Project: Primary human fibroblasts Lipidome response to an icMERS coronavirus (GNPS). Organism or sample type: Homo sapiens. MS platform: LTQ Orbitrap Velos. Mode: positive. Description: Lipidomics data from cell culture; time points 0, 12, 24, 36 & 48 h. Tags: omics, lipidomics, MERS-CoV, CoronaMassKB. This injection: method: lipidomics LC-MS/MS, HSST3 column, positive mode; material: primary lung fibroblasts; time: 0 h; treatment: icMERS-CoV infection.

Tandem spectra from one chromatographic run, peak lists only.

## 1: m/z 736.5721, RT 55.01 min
strong [over 25%]: [184.031; 184.977]
weak [up to 25%]: [186.001; 378.283]

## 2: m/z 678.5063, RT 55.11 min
strong [over 25%]: [357.237; 643.560; 660.743; 661.574]
weak [up to 25%]: [184.033; 259.233; 409.283; 437.350; 494.461; 537.581; 617.507; 618.590; 620.571; 622.416; 642.912; 644.402; 646.478; 659.672]

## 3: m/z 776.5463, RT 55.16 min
strong [over 25%]: [184.073; 185.076; 186.077; 635.499]
weak [up to 25%]: [120.966; 164.008; 187.081; 292.299; 293.301; 327.289; 385.273; 386.276; 387.279; 391.278; 613.519; 733.474]

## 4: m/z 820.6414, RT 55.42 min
strong [over 25%]: [184.060; 679.624; 761.580]
weak [up to 25%]: [185.022; 186.129; 227.255; 637.601; 677.654; 678.839; 762.705; 802.769; 803.822]

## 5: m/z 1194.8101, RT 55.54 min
strong [over 25%]: [619.414; 675.479; 729.311; 731.544; 785.380; 841.536; 897.466]
weak [up to 25%]: [563.345; 784.128; 786.521; 787.633; 840.861; 842.294; 843.683; 896.427; 899.723; 953.586]

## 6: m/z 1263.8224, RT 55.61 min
strong [over 25%]: [972.928]
weak [up to 25%]: [632.777; 637.499; 794.892; 810.973; 905.905; 971.919; 973.906; 1036.374; 1096.004; 1170.531; 1204.187; 1210.362; 1218.082; 1232.271; 1245.235; 1246.105; 1247.067]

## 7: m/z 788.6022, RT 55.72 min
strong [over 25%]: [184.005; 184.974]
weak [up to 25%]: [186.013; 745.550]

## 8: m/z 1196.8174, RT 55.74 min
strong [over 25%]: [564.256; 676.432; 729.383; 730.365; 731.416; 732.573; 733.516; 785.342; 786.359; 787.380; 841.607; 842.540; 843.508; 898.338; 899.392]
weak [up to 25%]: [620.368; 677.435; 954.528]

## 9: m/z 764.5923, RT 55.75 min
strong [over 25%]: [184.049; 185.056; 186.063]
weak [up to 25%]: [187.067; 623.715; 705.617; 746.727]

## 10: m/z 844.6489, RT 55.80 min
strong [over 25%]: [659.779; 703.672; 785.603; 786.714; 826.691]
weak [up to 25%]: [184.056; 367.262; 478.414; 503.444; 504.389; 562.330; 588.498; 589.679; 597.554; 661.677; 784.688; 812.883; 827.723]

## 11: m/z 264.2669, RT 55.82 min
strong [over 25%]: [132.073; 133.148]
weak [up to 25%]: [135.145; 147.121; 247.198]

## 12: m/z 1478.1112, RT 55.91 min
strong [over 25%]: [718.680; 760.656]
weak [up to 25%]: [717.784; 732.787; 761.651; 774.750; 943.867; 1419.304]

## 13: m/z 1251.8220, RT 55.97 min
strong [over 25%]: [470.262; 616.628; 675.666; 749.534; 865.806; 941.212; 1029.490; 1078.126; 1139.333; 1175.744; 1219.939; 1233.947]
weak [up to 25%]: [540.558; 620.796; 809.481; 823.970; 873.607; 1205.762]

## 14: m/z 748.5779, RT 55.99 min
strong [over 25%]: [184.067; 364.291]
weak [up to 25%]: [255.249; 283.268; 385.305; 730.620]

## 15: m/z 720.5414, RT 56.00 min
strong [over 25%]: [184.079; 578.654; 579.646]
weak [up to 25%]: [185.053; 577.658; 663.597; 702.695]

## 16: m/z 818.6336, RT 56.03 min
strong [over 25%]: [184.065; 677.670; 759.795; 760.716]
weak [up to 25%]: [255.302; 552.493; 633.702; 662.801; 758.745; 761.375; 800.431; 801.061; 801.824]

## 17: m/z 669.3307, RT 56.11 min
strong [over 25%]: [295.331; 340.053; 652.409]
weak [up to 25%]: [277.329; 650.712; 651.799]

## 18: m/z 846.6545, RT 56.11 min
strong [over 25%]: [184.072; 281.246; 282.250; 309.277; 310.281]
weak [up to 25%]: [137.131; 158.115; 196.073; 225.978; 226.198; 283.251; 311.285; 423.937; 591.532; 663.532]

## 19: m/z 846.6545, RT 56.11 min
strong [over 25%]: [281.293; 282.324; 309.375; 310.320; 591.641; 661.701; 705.714; 787.626; 788.733; 828.946]
weak [up to 25%]: [184.059; 256.177; 283.334; 311.336; 564.313; 663.729; 761.756; 829.906]

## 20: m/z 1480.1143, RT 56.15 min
strong [over 25%]: [577.657; 718.691; 719.778; 720.800; 760.681; 761.682; 762.655]
weak [up to 25%]: [378.239; 385.326; 721.877; 734.735; 746.757; 774.750; 775.839; 792.826; 944.761; 954.964; 1421.315]

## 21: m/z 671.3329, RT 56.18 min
strong [over 25%]: [295.294; 297.340; 654.263]
weak [up to 25%]: [296.330; 340.122; 342.033; 652.567]

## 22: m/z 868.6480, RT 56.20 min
strong [over 25%]: [305.210; 307.285; 309.270; 683.778; 808.631; 810.737; 850.766]
weak [up to 25%]: [243.204; 308.281; 309.873; 504.465; 586.521; 591.557; 613.701; 727.663; 737.765; 809.643; 851.924]

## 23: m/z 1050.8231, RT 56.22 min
strong [over 25%]: [309.278; 310.282]
weak [up to 25%]: [311.285]

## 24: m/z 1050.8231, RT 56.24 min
strong [over 25%]: [309.296; 310.284]
weak [up to 25%]: [311.275; 353.333; 354.327]

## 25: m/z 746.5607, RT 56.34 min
strong [over 25%]: [184.105; 605.649]
weak [up to 25%]: [603.678; 604.705; 606.269]

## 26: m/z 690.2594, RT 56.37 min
strong [over 25%]: [184.073]
weak [up to 25%]: [95.085; 109.101; 227.199; 283.264; 308.294; 325.273; 326.276; 327.280; 339.288; 340.292; 341.295]

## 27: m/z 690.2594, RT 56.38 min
strong [over 25%]: [326.273; 350.288; 351.256; 364.287; 365.301; 549.665; 671.652; 672.662]
weak [up to 25%]: [184.024; 325.277; 339.303; 340.304; 352.312; 379.327; 390.302; 391.331; 633.628; 673.577]

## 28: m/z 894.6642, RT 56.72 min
strong [over 25%]: [639.742; 709.776; 753.761; 762.758; 763.732; 834.824; 836.756; 876.823; 877.957]
weak [up to 25%]: [307.274; 309.336; 591.811; 711.650; 761.657; 835.702; 858.894; 862.897; 876.151]

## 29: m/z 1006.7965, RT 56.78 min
strong [over 25%]: [309.278; 310.281; 311.284]

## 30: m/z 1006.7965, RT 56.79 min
strong [over 25%]: [309.343; 310.336; 311.321]
weak [up to 25%]: [353.340]

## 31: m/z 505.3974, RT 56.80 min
strong [over 25%]: [266.323; 487.547]
weak [up to 25%]: [277.260; 281.205; 283.164; 393.370; 417.358; 445.483; 446.425; 447.474; 449.517; 459.525; 469.522; 473.408; 475.517; 486.582; 488.458; 496.910]

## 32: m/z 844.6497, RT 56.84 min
strong [over 25%]: [659.658; 703.685; 786.764]
weak [up to 25%]: [184.030; 281.320; 283.308; 307.223; 309.362; 367.334; 597.633; 785.721; 788.303; 799.312; 800.948; 809.822; 812.810; 826.872; 827.958]

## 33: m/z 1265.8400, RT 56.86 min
strong [over 25%]: [633.866; 663.714; 693.551; 787.071; 795.912; 936.847; 957.709; 1009.631; 1039.220; 1080.802; 1136.137; 1206.215; 1207.230; 1231.077; 1248.114]
weak [up to 25%]: [879.840; 1065.529; 1234.304]

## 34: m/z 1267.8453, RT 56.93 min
strong [over 25%]: [643.551; 811.571; 952.848; 975.977; 1021.682; 1093.076; 1104.907; 1108.154; 1208.081; 1209.909; 1250.096; 1250.851]
weak [up to 25%]: [311.161; 568.528; 666.620; 773.514; 1176.160; 1211.990]

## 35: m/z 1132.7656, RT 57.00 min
strong [over 25%]: [524.320; 1073.051; 1114.964]
weak [up to 25%]: [503.411; 506.385; 508.256; 534.299; 717.767; 753.500; 963.868; 972.911; 990.990; 999.037; 1086.911; 1097.149; 1100.863; 1116.039; 1118.469]

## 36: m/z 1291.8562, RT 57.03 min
strong [over 25%]: [998.735; 999.740; 1000.741]
weak [up to 25%]: [106.878; 147.964; 148.980; 176.121; 379.101; 401.689; 510.000; 584.335; 589.979; 850.235; 875.530; 997.728; 1185.354; 1265.766; 1291.851]

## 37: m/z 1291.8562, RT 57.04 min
strong [over 25%]: [998.886; 999.875; 1000.829]
weak [up to 25%]: [996.948; 997.870; 1232.161; 1274.001]

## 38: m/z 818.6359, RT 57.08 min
strong [over 25%]: [184.079; 633.682; 677.706; 759.638; 775.614]
weak [up to 25%]: [550.408; 676.765; 695.649; 758.794; 760.769; 786.665; 800.861; 801.793]

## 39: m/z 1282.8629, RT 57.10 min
strong [over 25%]: [571.677; 619.817; 700.833; 997.616; 1031.917; 1078.594; 1209.265; 1220.401; 1237.274; 1265.169; 1265.925]
weak [up to 25%]: [503.600; 679.284; 706.535; 955.899; 1012.914; 1170.903; 1176.673]

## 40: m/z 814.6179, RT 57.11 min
strong [over 25%]: [184.018; 185.005]
weak [up to 25%]: [185.994; 629.620; 755.572; 771.510; 796.793]

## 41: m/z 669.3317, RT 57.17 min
strong [over 25%]: [295.221; 650.702; 652.148]
weak [up to 25%]: [277.322; 339.983; 613.533]

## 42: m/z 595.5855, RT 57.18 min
strong [over 25%]: [281.293; 282.278; 299.305; 568.543]
weak [up to 25%]: [109.102; 123.117; 132.135; 169.887; 196.063; 317.857; 325.714; 451.105; 479.725; 501.746; 537.533; 576.224]

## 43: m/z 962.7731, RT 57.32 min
strong [over 25%]: [309.278; 310.281]
weak [up to 25%]: [311.284]

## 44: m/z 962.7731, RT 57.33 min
strong [over 25%]: [309.298; 310.296]
weak [up to 25%]: [311.286]

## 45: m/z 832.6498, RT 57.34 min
strong [over 25%]: [146.981; 184.073]
weak [up to 25%]: [124.999; 341.303; 649.513]

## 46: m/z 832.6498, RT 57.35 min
strong [over 25%]: [773.589]
weak [up to 25%]: [184.047; 649.609; 774.496; 789.603; 814.741]

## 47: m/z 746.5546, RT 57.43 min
strong [over 25%]: [184.027; 605.608]
weak [up to 25%]: [185.012; 603.607; 604.613]

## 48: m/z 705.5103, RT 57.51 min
strong [over 25%]: [184.069; 364.322; 365.307; 366.296; 686.669; 687.765]
weak [up to 25%]: [339.352; 340.423; 341.322; 367.347; 390.270; 391.325; 392.317; 563.698; 564.623; 645.801; 646.950; 647.594]

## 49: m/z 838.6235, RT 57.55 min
strong [over 25%]: [183.984]
weak [up to 25%]: [184.951; 653.633; 779.488]

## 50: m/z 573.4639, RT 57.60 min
strong [over 25%]: [233.109; 440.521; 442.539; 554.550; 555.614; 556.572]
weak [up to 25%]: [234.176; 313.337; 317.295; 384.331; 412.492; 450.527; 468.516; 513.547; 515.604; 517.372; 541.657; 545.719]

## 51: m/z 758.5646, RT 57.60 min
strong [over 25%]: [184.073; 294.314]
weak [up to 25%]: [617.548]

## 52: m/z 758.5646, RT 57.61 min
strong [over 25%]: [184.109; 617.659]
weak [up to 25%]: [294.339; 618.434]

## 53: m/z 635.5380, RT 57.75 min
strong [over 25%]: [579.427]
weak [up to 25%]: [307.337; 523.390; 580.176; 617.694; 618.626]

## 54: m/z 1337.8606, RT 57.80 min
strong [over 25%]: [972.969; 1047.310; 1306.236; 1320.292]
weak [up to 25%]: [538.527; 683.620; 686.589; 740.799; 774.859; 787.042; 800.826; 884.854; 954.856; 1053.874; 1188.748; 1214.539; 1226.064; 1322.305]

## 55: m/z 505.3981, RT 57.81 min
strong [over 25%]: [487.524]
weak [up to 25%]: [151.124; 165.140; 193.243; 281.204; 295.267; 309.305; 365.402; 379.436; 393.455; 421.445; 445.511; 446.479; 447.486; 449.377; 459.514; 486.884; 488.410]

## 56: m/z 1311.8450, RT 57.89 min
strong [over 25%]: [744.716; 745.730; 746.876; 930.165; 971.668; 999.007; 1160.925; 1198.310; 1252.160; 1253.903; 1277.150; 1294.158]
weak [up to 25%]: [685.456; 762.422; 906.945; 1132.035; 1237.673; 1297.086]

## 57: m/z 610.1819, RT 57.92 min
strong [over 25%]: [221.084; 285.009; 355.069]
weak [up to 25%]: [149.045; 239.094; 266.998; 281.050; 299.061; 344.976; 400.984; 415.035; 418.994]

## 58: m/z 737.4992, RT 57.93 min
strong [over 25%]: [184.073; 368.351]
weak [up to 25%]: [123.116; 146.981; 185.076; 186.077; 307.261; 308.266; 311.294]

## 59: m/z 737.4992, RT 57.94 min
strong [over 25%]: [368.353; 613.582]
weak [up to 25%]: [184.029; 185.031; 186.049; 307.344; 308.317; 624.592; 625.635; 639.671; 677.710; 690.623; 705.696; 718.760; 719.687; 720.691]

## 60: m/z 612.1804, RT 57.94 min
strong [over 25%]: [149.044; 221.084; 355.069; 356.069; 357.066]
weak [up to 25%]: [222.084; 223.080; 239.094; 281.050; 283.047; 285.009; 286.009; 287.006; 299.061; 301.058; 402.981; 417.033; 420.992]

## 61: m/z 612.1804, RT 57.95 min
strong [over 25%]: [355.112; 356.091; 357.054]
weak [up to 25%]: [221.074; 281.031; 283.066; 373.080; 579.196]

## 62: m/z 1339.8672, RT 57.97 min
strong [over 25%]: [713.743; 728.691; 774.608; 787.711; 1083.700; 1099.573; 1115.153; 1264.189; 1267.820; 1304.328; 1308.317; 1311.163; 1321.942; 1322.780]
weak [up to 25%]: [477.553; 631.791; 1109.992; 1207.282]

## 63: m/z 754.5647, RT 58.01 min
strong [over 25%]: [362.321; 392.361; 393.324; 394.332; 613.627; 736.648]
weak [up to 25%]: [361.314; 363.306; 364.281; 365.321; 695.641; 711.556; 735.713]

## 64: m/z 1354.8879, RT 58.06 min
strong [over 25%]: [309.283; 630.499; 682.725; 744.427; 746.818; 756.617; 769.659; 787.731; 880.642; 960.718; 1170.416; 1319.016; 1327.297; 1336.625; 1337.454]
weak [up to 25%]: [725.523; 740.405; 1041.898]

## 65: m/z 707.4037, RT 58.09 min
strong [over 25%]: [322.023; 333.393; 351.378; 690.465]
weak [up to 25%]: [184.070; 565.637; 566.618; 688.675; 689.817]

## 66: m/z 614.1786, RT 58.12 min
strong [over 25%]: [149.044; 151.041; 221.084; 223.080; 239.094; 241.091; 283.047; 285.009; 286.009; 287.006; 288.006; 289.003; 301.058; 356.070; 357.066; 358.067; 359.064; 404.980]

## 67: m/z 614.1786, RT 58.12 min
strong [over 25%]: [356.098; 357.084; 358.072; 359.065]
weak [up to 25%]: [283.043; 355.097; 373.118; 581.163; 597.312]

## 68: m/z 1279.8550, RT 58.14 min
strong [over 25%]: [631.812; 815.936; 1205.744; 1262.001; 1263.274]
weak [up to 25%]: [612.761; 630.796; 763.780; 821.923; 860.846; 929.011; 971.829; 1020.718; 1049.859; 1117.822; 1220.057; 1229.659; 1248.186]

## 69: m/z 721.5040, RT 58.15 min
strong [over 25%]: [184.073]
weak [up to 25%]: [185.077; 186.077; 551.326; 607.391]

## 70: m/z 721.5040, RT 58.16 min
strong [over 25%]: [184.054; 663.571]
weak [up to 25%]: [185.074; 598.692; 607.609; 664.536; 704.801]

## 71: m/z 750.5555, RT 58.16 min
strong [over 25%]: [164.008; 184.073; 185.077; 387.287; 707.498]
weak [up to 25%]: [106.878; 120.965; 121.003; 186.078; 292.854; 359.255; 361.274; 439.193; 495.248; 496.250; 551.320; 587.544; 663.454]

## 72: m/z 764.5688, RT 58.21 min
strong [over 25%]: [102.128; 184.073]
weak [up to 25%]: [185.076; 186.077]

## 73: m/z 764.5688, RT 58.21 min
strong [over 25%]: [184.086; 185.094]
weak [up to 25%]: [186.076; 378.327; 387.357; 579.762; 623.643; 663.562; 746.693]

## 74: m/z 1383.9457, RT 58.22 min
strong [over 25%]: [742.681; 790.369; 795.506; 811.877; 998.176; 1020.789; 1183.022; 1184.118; 1368.066]
weak [up to 25%]: [768.958]
